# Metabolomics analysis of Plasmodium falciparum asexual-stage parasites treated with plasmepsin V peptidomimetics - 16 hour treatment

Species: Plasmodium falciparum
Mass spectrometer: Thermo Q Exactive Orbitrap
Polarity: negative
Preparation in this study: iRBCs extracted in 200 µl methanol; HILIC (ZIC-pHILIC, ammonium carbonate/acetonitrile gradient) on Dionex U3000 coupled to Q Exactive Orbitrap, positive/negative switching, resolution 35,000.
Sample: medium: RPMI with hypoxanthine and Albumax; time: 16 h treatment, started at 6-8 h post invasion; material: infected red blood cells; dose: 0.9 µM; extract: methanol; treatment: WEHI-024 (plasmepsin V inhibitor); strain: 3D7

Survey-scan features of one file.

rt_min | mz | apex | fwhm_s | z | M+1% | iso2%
10.51 | 625.119 | 4.0e5 | 17 | 1 | 26 | -
10.54 | 915.599 | 1.5e6 | 14 | - | - | -
10.54 | 237.124 | 4.4e5 | 17 | - | - | -
10.54 | 917.603 | 3.5e5 | 13 | 1 | 30 | -
10.56 | 533.003 | 3.2e5 | 34 | - | - | -
10.65 | 488.917 | 3.0e5 | 8 | 1 | 16 | -
10.65 | 455.931 | 2.8e5 | 10 | - | - | -
10.76 | 178.072 | 3.2e5 | 14 | 1 | 4 | -
10.80 | 130.087 | 4.3e6 | 15 | 1 | 7 | 1
10.80 | 170.080 | 3.4e5 | 15 | - | - | -
10.80 | 214.070 | 2.8e5 | 14 | 1 | 5 | -
10.81 | 515.328 | 7.9e5 | 29 | - | - | -
10.91 | 514.325 | 2.9e6 | 29 | - | - | -
10.96 | 334.896 | 1.9e6 | 90 | - | - | -
10.97 | 294.904 | 2.0e6 | 89 | - | - | -
10.97 | 612.798 | 1.0e6 | 66 | - | - | -
10.97 | 367.882 | 1.0e6 | 60 | 1 | 7 | -
10.97 | 546.823 | 3.6e5 | 78 | - | - | -
11.00 | 440.860 | 9.2e5 | 79 | 1 | 7 | -
11.00 | 484.850 | 4.2e5 | 80 | - | - | -
11.02 | 400.868 | 2.9e6 | 75 | 1 | 6 | -
11.02 | 506.832 | 9.0e5 | 77 | 1 | 8 | -
11.02 | 824.727 | 8.1e5 | 60 | 1 | 12 | 6
11.02 | 930.692 | 3.9e5 | 53 | 1 | 14 | -
11.02 | 718.762 | 3.8e5 | 53 | - | - | -
11.04 | 347.886 | 1.3e6 | 67 | - | - | -
11.04 | 312.914 | 7.5e5 | 98 | - | - | -
11.04 | 268.924 | 2.7e5 | 91 | - | - | -
11.05 | 378.886 | 2.7e5 | 84 | - | - | -
11.18 | 148.044 | 1.7e6 | 15 | 1 | 6 | 5
11.20 | 124.991 | 4.8e5 | 15 | - | - | -
11.20 | 188.036 | 2.7e5 | 15 | 1 | 11 | 4
11.26 | 203.083 | 9.4e5 | 17 | 1 | 15 | -
11.62 | 166.054 | 1.9e6 | 281 | 1 | 6 | -
11.96 | 149.046 | 5.9e5 | 18 | 1 | 7 | -
12.04 | 100.986 | 1.1e6 | 7 | - | - | -
12.04 | 87.009 | 2.9e5 | 16 | - | - | -
12.09 | 116.072 | 1.1e6 | 17 | 1 | 7 | -
12.15 | 177.041 | 3.6e6 | 27 | 1 | 7 | 1
12.17 | 87.009 | 3.0e5 | 16 | 1 | 3 | -
12.31 | 290.088 | 1.3e6 | 20 | - | - | -
12.31 | 114.056 | 8.6e5 | 16 | 1 | 6 | -
12.36 | 236.078 | 4.5e5 | 15 | 1 | 10 | -
12.43 | 100.986 | 8.3e5 | 17 | - | - | -
12.44 | 287.052 | 1.2e6 | 16 | 1 | 12 | 2
12.51 | 135.030 | 1.7e6 | 18 | 1 | 5 | 2
12.70 | 201.038 | 2.8e5 | 30 | - | - | -
12.75 | 179.056 | 8.3e6 | 29 | 1 | 6 | 1
12.75 | 242.041 | 6.3e5 | 18 | - | - | -
12.75 | 348.006 | 2.5e5 | 21 | 1 | 15 | -
12.77 | 180.067 | 2.9e6 | 16 | 1 | 11 | 1
12.77 | 202.049 | 9.9e5 | 18 | 1 | 10 | -
12.77 | 308.013 | 5.0e5 | 19 | - | - | -
12.88 | 211.001 | 8.3e5 | 14 | 1 | 6 | -
12.95 | 177.041 | 1.4e6 | 27 | 1 | 7 | 3
13.03 | 100.986 | 5.5e5 | 7 | - | - | -
13.08 | 290.088 | 1.3e6 | 15 | 1 | 13 | 2
13.11 | 165.041 | 2.0e6 | 13 | 1 | 5 | 2
13.11 | 100.986 | 5.3e5 | 19 | - | - | -
13.11 | 222.915 | 2.6e5 | 87 | - | - | -
13.19 | 156.943 | 3.3e5 | 64 | - | - | -
13.26 | 244.906 | 2.7e5 | 30 | - | - | -
13.28 | 204.913 | 5.1e5 | 32 | 1 | 4 | -
13.34 | 253.093 | 3.2e5 | 15 | 1 | 9 | -
13.37 | 368.038 | 4.6e5 | 14 | 1 | 12 | -
13.42 | 346.056 | 3.1e6 | 15 | 1 | 12 | 2
13.46 | 318.077 | 4.4e5 | 18 | - | - | -
13.47 | 165.019 | 2.2e6 | 94 | - | - | -
13.50 | 684.086 | 4.8e5 | 13 | 1 | 26 | -
13.52 | 121.030 | 3.4e5 | 91 | - | - | -
13.55 | 662.103 | 6.9e6 | 14 | 1 | 28 | 6
13.55 | 96.970 | 7.7e5 | 5 | - | - | -
13.55 | 700.059 | 2.6e5 | 12 | 1 | 27 | 15
13.57 | 540.052 | 1.3e6 | 13 | 1 | 19 | 5
13.57 | 211.001 | 2.6e5 | 16 | - | - | -
13.60 | 195.051 | 1.7e7 | 22 | 1 | 7 | 2
13.60 | 203.054 | 3.6e5 | 13 | - | - | -
13.63 | 698.081 | 3.6e5 | 11 | 1 | 30 | -
13.65 | 219.028 | 3.0e5 | 13 | - | - | -
13.65 | 239.030 | 2.5e5 | 10 | - | - | -
13.66 | 377.130 | 6.4e5 | 15 | 1 | 13 | -
13.68 | 197.808 | 4.7e5 | 7 | - | - | -
13.68 | 195.811 | 3.6e5 | 8 | - | - | -
13.71 | 181.072 | 1.0e7 | 19 | 1 | 7 | 2
13.73 | 98.967 | 2.4e6 | 7 | - | - | -
13.76 | 290.982 | 2.6e5 | 11 | - | - | -
13.77 | 165.041 | 1.2e6 | 13 | 1 | 5 | -
13.77 | 134.895 | 6.2e5 | 36 | - | - | -
13.77 | 217.027 | 2.7e5 | 10 | - | - | -
13.82 | 217.048 | 3.9e7 | 15 | 1 | 7 | 34
13.84 | 96.970 | 9.3e6 | 10 | 1 | 2 | 42
13.85 | 92.928 | 4.2e5 | 10 | - | - | -
13.85 | 246.057 | 3.8e5 | 24 | - | - | -
13.88 | 94.925 | 3.1e5 | 18 | - | - | -
13.90 | 182.834 | 2.8e5 | 13 | - | - | -
13.92 | 96.970 | 1.0e7 | 17 | - | - | -
13.92 | 98.967 | 4.3e6 | 15 | - | - | -
13.92 | 108.902 | 1.2e6 | 18 | - | - | -
13.92 | 110.899 | 8.0e5 | 18 | - | - | -
13.92 | 373.209 | 6.4e5 | 15 | 1 | 18 | -
